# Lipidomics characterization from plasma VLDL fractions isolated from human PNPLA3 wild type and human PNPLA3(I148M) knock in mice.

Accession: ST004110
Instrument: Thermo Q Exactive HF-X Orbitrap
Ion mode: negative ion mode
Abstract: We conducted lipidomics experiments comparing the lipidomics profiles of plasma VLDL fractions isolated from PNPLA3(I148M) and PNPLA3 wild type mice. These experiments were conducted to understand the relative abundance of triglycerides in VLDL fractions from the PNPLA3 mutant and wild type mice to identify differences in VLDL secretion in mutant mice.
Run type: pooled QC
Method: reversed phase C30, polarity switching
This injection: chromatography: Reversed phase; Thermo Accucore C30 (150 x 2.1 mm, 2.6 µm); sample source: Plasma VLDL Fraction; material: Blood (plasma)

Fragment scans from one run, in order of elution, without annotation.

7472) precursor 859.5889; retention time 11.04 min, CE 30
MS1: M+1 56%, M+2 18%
61.9407 | 9; 86.8684 | 10; 100.9325 | 57; 115.9197 | 100; 131.8900 | 10; 158.9746 | 79; 308.2194 | 9; 319.0999 | 12; 422.8372 | 11; 448.2999 | 12; 462.7634 | 11; 537.4922 | 11; 705.1425 | 10

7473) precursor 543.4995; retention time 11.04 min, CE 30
95.0514 | 21; 212.9563 | 32; 212.9687 | 100; 221.9508 | 19; 322.3613 | 18; 378.4535 | 24; 460.3472 | 22; 472.9484 | 20

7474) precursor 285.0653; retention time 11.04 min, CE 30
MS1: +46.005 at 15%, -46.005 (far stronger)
63.0551 | 11; 71.9885 | 10; 74.9458 | 9; 98.8805 | 10; 117.0917 | 11; 126.1213 | 10; 201.1620 | 11; 212.9486 | 18; 223.0287 | 100

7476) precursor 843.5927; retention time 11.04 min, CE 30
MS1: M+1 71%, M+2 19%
100.9325 | 58; 115.9197 | 100; 158.9746 | 62; 161.9103 | 5; 265.7871 | 4; 272.9931 | 4; 282.9290 | 5; 295.8745 | 4; 340.3289 | 4; 389.3670 | 5; 437.4588 | 5; 765.7894 | 5

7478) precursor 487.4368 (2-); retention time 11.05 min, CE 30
79.5080 | 17; 83.1385 | 17; 87.6081 | 17; 89.2593 | 17; 91.7645 | 17; 95.5048 | 18; 97.2665 | 20; 97.7565 | 19; 105.3387 | 21; 105.9894 | 20; 137.8575 | 19; 174.7704 | 19; 237.2035 | 18; 290.9725 | 17; 302.6015 | 100; 514.8541 | 19; 700.4618 | 35; 883.0298 | 21

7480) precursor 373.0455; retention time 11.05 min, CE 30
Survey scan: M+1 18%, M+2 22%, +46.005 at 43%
78.0334 | 12; 162.0634 | 15; 178.1797 | 15; 225.0068 | 36; 357.0140 | 100

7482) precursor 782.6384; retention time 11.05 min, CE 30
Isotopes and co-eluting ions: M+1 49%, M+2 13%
78.9580 | 28; 103.0927 | 2; 122.9841 | 3; 168.0424 | 100; 189.0067 | 2; 219.8063 | 2; 230.1853 | 2; 246.8883 | 2; 373.0382 | 2; 423.9532 | 2; 445.6660 | 2; 542.9380 | 2; 636.4032 | 2; 722.5626 | 2; 722.6171 | 66

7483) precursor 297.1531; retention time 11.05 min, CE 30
59.9157 | 2; 97.9113 | 2; 149.0087 | 15; 157.2061 | 2; 162.0691 | 2; 197.1670 | 2; 232.9249 | 2; 264.9846 | 13; 281.0157 | 29; 282.0151 | 3; 282.9948 | 3; 293.0506 | 2; 297.1530 | 100

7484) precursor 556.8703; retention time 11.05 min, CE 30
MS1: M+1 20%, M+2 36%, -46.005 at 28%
57.0281 | 72; 80.0716 | 77; 83.1015 | 74; 162.8805 | 86; 208.0201 | 92; 248.7193 | 96; 388.3006 | 77; 394.3101 | 93; 411.4771 | 81; 486.5863 | 100; 496.8094 | 90

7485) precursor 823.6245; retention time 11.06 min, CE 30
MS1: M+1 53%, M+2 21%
90.8842 | 20; 100.9325 | 56; 115.9197 | 54; 131.9617 | 24; 141.1061 | 22; 158.9751 | 59; 187.1157 | 22; 194.8103 | 26; 212.9012 | 100; 212.9138 | 50; 400.8923 | 22; 557.4806 | 24; 593.0861 | 25; 625.4370 | 26; 728.1951 | 27

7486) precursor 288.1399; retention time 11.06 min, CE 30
74.9148 | 20; 77.0882 | 18; 81.9942 | 19; 84.9832 | 18; 154.9491 | 16; 191.7980 | 16; 202.0305 | 17; 217.9243 | 22; 245.0854 | 100; 278.7210 | 24

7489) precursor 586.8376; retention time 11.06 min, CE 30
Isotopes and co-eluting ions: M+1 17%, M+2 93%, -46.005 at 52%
117.8461 | 14; 137.8426 | 14; 189.0081 | 15; 201.9610 | 15; 213.0762 | 100; 242.1295 | 14; 320.3090 | 16; 324.1465 | 16; 329.9591 | 14; 456.8990 | 16; 543.4367 | 15

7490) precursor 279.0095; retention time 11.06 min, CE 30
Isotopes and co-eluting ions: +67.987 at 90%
54.0155 | 6; 96.1331 | 6; 110.8470 | 6; 128.0092 | 100; 129.0010 | 7; 178.0597 | 6; 232.9239 | 19; 241.7366 | 6

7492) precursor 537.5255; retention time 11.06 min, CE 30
59.0128 | 100; 73.0354 | 28; 77.0963 | 31; 123.9570 | 28; 142.1508 | 28; 228.2388 | 25; 235.1912 | 26; 268.0133 | 28; 498.5941 | 34; 537.5276 | 31

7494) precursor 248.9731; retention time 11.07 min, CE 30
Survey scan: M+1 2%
210.7948 | 1; 248.9731 | 100

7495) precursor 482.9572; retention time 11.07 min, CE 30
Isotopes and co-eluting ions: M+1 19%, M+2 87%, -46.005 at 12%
59.0127 | 17; 65.7277 | 8; 96.6044 | 8; 96.7525 | 6; 125.3206 | 6; 188.5486 | 8; 210.4908 | 15; 210.5072 | 100; 225.3698 | 8; 232.4521 | 7; 302.5927 | 18; 380.4724 | 8

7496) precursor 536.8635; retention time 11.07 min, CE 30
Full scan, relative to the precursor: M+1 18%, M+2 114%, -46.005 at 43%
57.0217 | 76; 95.0008 | 69; 98.9952 | 75; 108.0018 | 68; 168.9083 | 87; 200.1260 | 88; 257.9686 | 78; 322.8976 | 91; 331.9751 | 95; 381.0723 | 100; 487.2684 | 87

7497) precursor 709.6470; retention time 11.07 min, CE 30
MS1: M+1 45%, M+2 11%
122.0362 | 9; 138.1325 | 11; 210.8286 | 13; 210.8394 | 100; 210.8584 | 14; 259.9714 | 11; 270.7640 | 11; 318.9102 | 12; 328.2253 | 11; 457.9648 | 11; 528.2625 | 11; 596.5138 | 11; 649.0787 | 13

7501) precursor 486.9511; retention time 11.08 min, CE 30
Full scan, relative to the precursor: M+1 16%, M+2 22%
86.0612 | 84; 171.9903 | 85; 174.8852 | 87; 186.0476 | 100; 229.1195 | 95; 246.0327 | 80; 281.8834 | 95; 432.4177 | 93

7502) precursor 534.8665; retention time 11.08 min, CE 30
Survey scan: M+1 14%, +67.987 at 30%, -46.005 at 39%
51.9175 | 78; 87.0258 | 73; 103.9222 | 67; 109.9609 | 84; 122.9297 | 70; 127.1101 | 79; 139.0216 | 100; 162.9507 | 81; 263.0559 | 90

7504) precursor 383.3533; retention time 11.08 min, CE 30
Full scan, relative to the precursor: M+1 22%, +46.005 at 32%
51.6248 | 14; 58.4141 | 14; 58.6065 | 15; 62.1268 | 15; 62.5101 | 15; 75.4243 | 15; 92.6486 | 14; 97.8148 | 16; 112.9994 | 15; 180.6670 | 18; 211.6041 | 23; 214.5436 | 29; 214.5550 | 59; 227.7046 | 18; 269.9883 | 17; 302.5884 | 18; 302.6061 | 27; 383.3525 | 100

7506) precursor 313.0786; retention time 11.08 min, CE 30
74.9896 | 5; 91.0210 | 100; 93.0003 | 4; 297.0479 | 4

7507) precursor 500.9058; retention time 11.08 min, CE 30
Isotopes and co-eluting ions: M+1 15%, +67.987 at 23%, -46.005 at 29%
58.8964 | 65; 68.8902 | 72; 93.0167 | 100; 108.0553 | 63; 157.8856 | 65; 182.0263 | 65; 196.1601 | 62; 239.8446 | 69

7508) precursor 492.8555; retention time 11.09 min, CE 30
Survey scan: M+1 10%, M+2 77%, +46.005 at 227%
70.9700 | 80; 94.0805 | 77; 146.8902 | 89; 182.0186 | 86; 224.2469 | 100; 332.1192 | 88

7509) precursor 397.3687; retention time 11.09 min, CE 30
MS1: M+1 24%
59.0128 | 86; 63.0521 | 11; 77.0858 | 11; 162.0849 | 10; 287.2741 | 10; 290.0421 | 11; 292.9723 | 9; 351.3629 | 11; 377.2988 | 11; 382.3601 | 10; 397.3688 | 100

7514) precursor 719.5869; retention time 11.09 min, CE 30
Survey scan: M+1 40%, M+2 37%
61.9873 | 100; 82.0280 | 72; 105.0486 | 68; 119.1117 | 66; 128.8839 | 73; 151.1900 | 75; 253.8697 | 69; 312.7655 | 71; 344.1737 | 67; 434.9532 | 73; 583.5645 | 76; 706.4131 | 78

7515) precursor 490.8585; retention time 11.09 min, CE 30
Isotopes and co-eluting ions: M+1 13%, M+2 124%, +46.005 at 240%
70.9127 | 86; 86.0156 | 88; 101.0512 | 85; 121.9564 | 83; 198.1645 | 96; 224.0855 | 99; 324.9905 | 99; 444.4508 | 100

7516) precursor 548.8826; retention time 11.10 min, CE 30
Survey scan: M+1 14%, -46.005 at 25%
52.0605 | 88; 73.1053 | 89; 79.9797 | 73; 97.1333 | 81; 339.7500 | 83; 435.3217 | 88; 442.9637 | 100; 443.7065 | 78; 469.1223 | 83

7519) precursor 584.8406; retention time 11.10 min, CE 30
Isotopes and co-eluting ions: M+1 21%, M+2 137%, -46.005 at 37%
66.0933 | 90; 113.9586 | 86; 320.9750 | 100; 503.2806 | 96; 536.2310 | 91; 554.3977 | 94

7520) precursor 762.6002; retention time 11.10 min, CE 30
61.9873 | 100; 95.9467 | 7; 122.8388 | 7; 140.0107 | 12; 160.9142 | 7; 196.0367 | 7; 255.2328 | 93; 283.2427 | 28; 325.2686 | 7; 327.2328 | 24; 335.9834 | 7; 454.8299 | 6; 505.9001 | 8; 578.0056 | 7; 599.0220 | 7; 625.2079 | 8; 700.4936 | 7; 751.6851 | 7
